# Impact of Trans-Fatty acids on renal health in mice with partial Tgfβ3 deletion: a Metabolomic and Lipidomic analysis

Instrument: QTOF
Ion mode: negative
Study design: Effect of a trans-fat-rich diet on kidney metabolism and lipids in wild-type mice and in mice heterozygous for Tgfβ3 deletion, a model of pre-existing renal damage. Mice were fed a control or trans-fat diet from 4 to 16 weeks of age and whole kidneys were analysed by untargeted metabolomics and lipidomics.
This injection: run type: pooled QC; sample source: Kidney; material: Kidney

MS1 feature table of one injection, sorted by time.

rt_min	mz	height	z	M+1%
28.38	354.980	1.0e3	-	-
28.38	227.968	1.0e3	-	-
28.39	228.964	1.3e3	-	-
28.39	89.025	1.0e3	-	-
28.39	96.939	9.6e2	-	-
28.41	160.984	2.0e3	-	-
28.43	371.901	9.3e2	-	-
28.44	275.905	1.1e3	-	-
28.44	728.810	9.7e2	-	-
28.48	235.999	1.4e3	-	-
28.48	538.965	1.4e3	-	-
28.48	147.961	9.5e2	-	-
28.49	144.959	1.1e3	-	-
28.51	330.898	1.2e3	-	-
28.58	180.905	1.9e3	-	-
28.59	131.969	1.1e3	-	-
28.59	337.205	1.1e3	-	-
28.61	94.921	1.1e3	-	-
28.63	204.956	1.4e3	-	-
28.64	306.918	1.5e3	-	-
28.64	278.912	9.3e2	-	-
28.66	324.885	1.1e3	-	-
28.68	94.923	1.1e3	-	-
28.68	572.962	9.1e2	-	-
28.71	147.962	9.5e2	-	-
28.71	217.952	9.1e2	-	-
28.73	211.917	1.6e3	-	-
28.73	129.937	1.3e3	-	-
28.73	810.957	9.7e2	-	-
28.73	374.985	8.9e2	-	-
28.74	398.888	1.1e3	-	-
28.74	488.969	9.0e2	-	-
28.76	134.988	1.1e3	-	-
28.78	406.862	1.1e3	-	-
28.81	180.915	1.4e3	-	-
28.83	439.889	1.0e3	-	-
28.84	902.950	8.9e2	-	-
28.86	138.906	1.1e3	-	-
28.86	123.005	9.3e2	-	-
28.88	203.941	9.8e2	-	-
